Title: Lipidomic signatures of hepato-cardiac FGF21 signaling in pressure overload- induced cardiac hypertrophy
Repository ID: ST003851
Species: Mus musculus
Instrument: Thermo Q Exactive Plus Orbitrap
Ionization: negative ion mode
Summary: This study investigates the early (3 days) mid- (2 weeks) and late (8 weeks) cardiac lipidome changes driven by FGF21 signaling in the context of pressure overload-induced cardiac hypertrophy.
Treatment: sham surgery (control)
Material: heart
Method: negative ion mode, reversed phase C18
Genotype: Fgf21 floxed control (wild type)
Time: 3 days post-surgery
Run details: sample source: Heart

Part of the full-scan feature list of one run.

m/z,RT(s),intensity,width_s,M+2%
218.9879,321,1.2e5,3,-
543.0467,321,1.0e5,99,-
367.0206,321,8.5e4,56,-
928.5119,321,7.2e4,6,-
679.0592,321,6.6e4,26,-
864.5328,321,2.2e5,12,-
365.0246,321,1.1e5,19,-
212.9972,321,9.7e4,5,-
269.0056,321,8.7e4,15,-
216.9924,321,8.2e4,126,-
661.0319,321,7.8e4,36,-
271.0013,321,7.8e4,46,-
673.0511,321,7.5e4,14,-
908.4238,321,7.5e4,5,-
252.9906,321,7.4e4,111,-
231.0083,321,7.1e4,27,-
463.0226,322,9.2e4,14,-
195.0065,322,9.1e4,9,-
345.0185,322,8.4e4,24,-
852.5764,322,7.9e4,5,-
401.0427,322,7.4e4,42,-
182.9864,322,7.4e4,101,-
393.0201,322,7.2e4,10,-
227.0132,322,6.8e4,5,-
437.0234,322,1.2e5,18,-
479.0338,322,1.0e5,53,-
860.4193,322,9.4e4,5,-
377.0250,322,7.8e4,32,-
545.0429,322,7.5e4,32,-
228.9917,322,7.3e4,5,-
171.0063,322,7.1e4,68,-
207.0043,322,6.8e4,83,-
673.0319,322,6.8e4,7,-
459.0281,322,6.6e4,71,-
669.0572,322,6.3e4,5,-
425.0058,322,6.3e4,7,-
909.4224,323,1.7e5,9,-
387.0269,323,1.2e5,99,-
611.0343,323,1.0e5,15,-
331.0028,323,9.4e4,16,-
615.0463,323,9.1e4,53,-
158.8919,323,8.1e4,14,-
471.0088,323,7.2e4,9,-
563.0161,323,7.0e4,24,-
653.0450,323,6.9e4,56,-
335.0342,323,6.9e4,14,-
471.0274,323,6.8e4,5,-
397.0114,323,6.8e4,62,-
531.0101,323,6.8e4,5,-
403.0028,323,6.6e4,5,-
241.0103,324,2.1e5,61,-
187.9772,324,1.2e5,21,-
303.0076,324,8.7e4,97,-
321.0183,324,8.1e4,56,-
433.0486,324,7.7e4,61,-
577.0494,324,6.3e4,13,-
303.0274,324,6.3e4,9,-
583.0396,324,1.0e5,11,-
565.0489,324,9.3e4,24,-
298.9964,324,8.5e4,103,-
509.0243,324,8.4e4,44,-
625.0499,324,8.3e4,24,-
699.0668,324,6.8e4,7,-
377.0048,324,6.4e4,7,-
297.0170,324,6.3e4,46,-
623.0539,324,6.3e4,24,-
909.5513,325,1.8e5,7,-
391.0024,325,1.2e5,10,-
533.0427,325,9.8e4,12,-
198.9410,325,9.4e4,57,-
221.0037,325,8.5e4,14,-
423.0083,325,8.5e4,89,-
453.0184,325,7.7e4,106,-
240.9903,325,7.7e4,84,-
523.0404,325,7.6e4,32,-
349.0299,325,7.5e4,7,-
343.0197,325,7.3e4,18,-
348.9936,325,7.3e4,34,-
379.0207,325,6.9e4,59,-
637.0505,325,6.6e4,17,-
719.4880,325,1.6e5,9,-
519.0270,325,9.9e4,57,-
399.0104,325,7.7e4,6,-
421.0123,325,7.6e4,101,-
247.0198,325,7.0e4,40,-
174.9977,325,6.6e4,50,-
323.0139,326,1.6e5,17,-
200.9972,326,1.5e5,131,-
351.0092,326,1.4e5,41,-
202.9929,326,1.3e5,23,-
383.0156,326,1.2e5,60,-
234.9997,326,1.1e5,100,-
197.0023,326,1.1e5,103,-
369.0361,326,1.1e5,81,-
371.0152,326,1.0e5,107,-
230.9881,326,9.3e4,5,-
267.0064,326,9.2e4,59,-
603.0478,326,8.1e4,50,-
381.0197,326,7.3e4,13,-
529.0676,326,6.7e4,9,-
575.0163,326,6.6e4,10,-
286.9962,326,6.5e4,15,-
455.0144,327,9.2e4,43,-
609.0387,327,8.7e4,50,-
477.0183,327,7.8e4,53,-
665.0440,327,7.7e4,56,-
279.0066,327,7.3e4,93,-
431.0328,327,6.6e4,23,-
236.9988,327,6.4e4,33,-
725.0447,327,6.4e4,19,-
806.5359,327,1.3e5,12,-
186.9978,327,1.3e5,55,-
343.8534,327,1.3e5,12,-
816.5199,327,1.3e5,13,-
593.0438,327,1.2e5,9,-
547.0586,327,9.4e4,46,-
645.0369,327,7.8e4,9,-
427.0214,327,7.2e4,60,-
591.0281,327,6.6e4,26,-
355.0204,328,2.0e5,47,-
340.8601,328,1.8e5,15,-
419.0330,328,1.0e5,43,-
358.9957,328,8.0e4,64,-
639.0293,328,7.1e4,97,-
230.9880,328,9.2e4,3,-
154.9913,328,8.8e4,99,-
341.8580,329,2.6e5,14,-
333.0187,329,1.1e5,72,-
481.0302,330,7.0e4,57,-
413.0259,331,9.4e4,5,-
788.5251,331,8.9e4,8,-
315.0079,331,8.4e4,16,-
511.0401,331,7.8e4,96,-
351.0455,331,7.3e4,16,-
567.0281,331,6.9e4,9,-
212.9973,331,1.1e5,6,-
287.9040,331,9.4e4,7,-
389.0061,331,8.6e4,59,-
657.0567,331,7.8e4,26,-
575.0531,331,7.0e4,65,-
707.0539,331,6.7e4,18,-
198.8635,332,1.5e5,9,-
162.9976,332,1.1e5,58,-
445.0320,332,7.0e4,30,-
314.8610,332,6.7e4,13,-
332.8273,333,1.1e5,9,-
230.9880,333,9.0e4,3,-
895.5357,333,1.9e5,7,-
218.9880,333,1.5e5,82,-
447.0278,333,1.2e5,72,-
202.8565,333,7.6e4,6,-
215.8453,334,2.2e5,9,-
765.5774,334,1.5e5,7,-
985.4764,334,1.1e5,5,-
984.4771,334,6.5e4,5,-
879.5963,334,6.2e4,4,-
199.8502,335,1.1e5,9,-
259.9010,335,9.3e4,11,-
230.9878,335,8.4e4,4,-
777.4728,335,6.9e4,6,-
808.5513,335,1.7e5,16,-
220.8868,335,9.6e4,22,-
301.9559,335,7.7e4,9,-
878.5930,336,1.0e5,7,-
238.9946,336,7.9e4,51,-
926.5927,336,9.8e4,8,-
307.0024,336,8.2e4,21,-
377.0251,336,8.2e4,43,-
289.0114,336,7.0e4,8,-
245.0038,337,8.7e4,5,-
832.5506,338,1.7e5,9,-
373.0111,338,1.4e5,98,-
395.0154,338,1.0e5,30,-
319.0027,338,9.5e4,60,-
224.9980,338,8.5e4,82,-
537.0182,338,7.4e4,60,-
1084.3674,338,7.1e4,13,-
489.0380,338,7.0e4,8,-
950.5926,338,6.7e4,6,-
597.0191,338,6.6e4,62,-
393.0196,338,6.5e4,9,-
925.4091,339,1.3e5,4,-
276.9917,339,1.1e5,34,-
924.5776,339,9.7e4,9,-
619.0218,339,7.1e4,47,-
808.5147,339,6.9e4,12,-
347.0341,339,6.3e4,12,-
230.9880,339,9.4e4,4,-
621.0382,339,8.3e4,30,-
683.0345,339,7.3e4,31,-
269.0055,339,7.1e4,4,-
1083.3687,339,6.2e4,6,-
920.4403,340,1.6e5,12,-
245.0040,340,9.2e4,9,-
513.0191,340,8.9e4,29,-
809.5549,340,8.0e4,15,-
507.0283,340,7.1e4,65,-
461.0071,340,7.0e4,13,-
573.0203,340,6.8e4,5,-
559.0412,340,6.7e4,56,-
